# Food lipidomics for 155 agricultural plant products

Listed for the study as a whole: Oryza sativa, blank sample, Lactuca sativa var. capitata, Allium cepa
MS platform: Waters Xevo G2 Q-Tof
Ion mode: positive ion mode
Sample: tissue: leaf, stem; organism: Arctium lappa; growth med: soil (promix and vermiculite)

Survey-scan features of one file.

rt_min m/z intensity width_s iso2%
6.91 907.5371 3.0e2 3 -
6.92 1463.9459 7.9e2 4 -
6.92 543.4752 5.4e2 2 -
6.92 451.4922 4.7e2 3 -
6.92 557.4837 4.4e2 6 -
6.93 595.4824 7.1e2 6 -
6.93 682.6259 5.4e2 3 -
6.93 749.6163 5.2e2 4 -
6.93 848.7180 3.4e2 2 -
6.93 712.4893 7.6e2 2 -
6.93 903.0429 3.7e2 1 -
6.93 909.5236 2.9e2 3 -
6.94 149.0246 1.4e3 1 -
6.94 866.6194 1.2e3 2 -
6.94 1462.9736 8.7e2 3 -
6.94 681.6100 7.2e2 5 -
6.94 720.6262 3.5e2 4 -
6.94 425.3777 7.6e2 5 -
6.94 894.5506 6.6e2 2 -
6.94 871.6956 5.5e2 7 -
6.94 666.6137 5.0e2 3 -
6.95 759.5659 1.0e3 3 -
6.95 691.5025 5.1e2 3 -
6.95 169.1370 3.9e2 4 -
6.95 905.5260 3.2e2 2 -
6.95 190.9591 7.0e2 14 -
6.95 557.4910 6.8e2 5 -
6.95 712.5171 4.1e2 2 -
6.95 549.5396 3.9e2 1 -
6.95 125.1075 3.5e2 3 -
6.95 199.1675 2.9e2 6 -
6.95 913.7629 1.2e3 3 -
6.95 451.4879 4.9e2 2 -
6.95 207.1640 4.6e2 2 -
6.95 427.3846 4.4e2 2 -
6.95 720.6394 4.2e2 2 -
6.96 190.9550 7.0e2 2 -
6.96 149.9305 6.4e2 5 -
6.96 888.7031 5.1e2 1 -
6.96 552.4221 4.9e2 3 -
6.96 338.3392 3.8e2 2 -
6.96 786.5957 3.5e2 3 -
6.96 425.3712 1.0e3 1 -
6.96 147.9314 9.7e2 7 -
6.96 598.5652 5.3e2 4 -
6.96 1039.8726 5.1e2 2 -
6.96 562.5180 4.5e2 2 -
6.96 551.4178 4.0e2 3 -
6.96 588.5348 4.0e2 2 -
6.96 576.5211 3.0e2 3 -
6.96 550.4105 3.0e2 4 -
6.96 683.6646 2.9e2 2 -
6.97 872.6955 7.5e2 2 -
6.97 552.4289 7.1e2 6 -
6.97 666.6266 7.1e2 4 -
6.97 520.5040 6.7e2 3 -
6.97 169.1335 5.8e2 14 -
6.97 681.6181 4.9e2 3 -
6.97 716.5171 3.9e2 3 -
6.97 691.6313 3.9e2 2 -
6.97 1449.9728 3.0e2 5 -
6.97 1467.9707 2.8e2 2 -
6.97 1060.8551 2.8e2 2 -
6.97 537.5254 8.3e2 2 -
6.97 1470.9460 3.3e2 2 -
6.98 170.1264 4.9e2 1 -
6.98 543.4724 4.0e2 2 -
6.98 870.6700 7.5e2 2 -
6.98 507.4798 4.8e2 3 -
6.98 673.4735 4.5e2 2 -
6.98 392.2853 3.8e2 1 -
6.98 909.5046 3.5e2 2 -
6.98 128.1088 3.0e2 3 -
6.98 871.7100 2.9e2 2 -
6.98 118.0865 2.8e2 4 -
6.99 410.3877 8.4e2 3 -
6.99 553.4352 7.8e2 2 -
6.99 549.5209 7.5e2 4 -
6.99 190.9616 5.8e2 2 -
6.99 848.2995 4.8e2 3 -
6.99 913.7863 4.8e2 4 -
6.99 688.4985 3.7e2 6 -
6.99 183.1509 3.5e2 3 -
6.99 855.5392 3.4e2 1 -
6.99 785.5791 3.2e2 2 -
6.99 780.5552 8.0e2 5 -
6.99 749.6143 6.4e2 1 -
6.99 1470.9287 4.4e2 2 -
6.99 828.6413 4.1e2 2 -
6.99 575.4933 3.6e2 4 -
6.99 649.5956 3.4e2 3 -
6.99 783.5665 5.0e2 14 -
6.99 692.6325 3.9e2 2 -
6.99 757.5568 3.7e2 1 -
7.00 510.5208 9.6e2 5 -
7.00 898.7330 8.9e2 3 -
7.00 847.2823 4.5e2 4 -
7.00 1446.9586 4.9e2 2 -
7.00 666.6666 4.4e2 1 -
7.00 118.0888 3.0e2 4 -
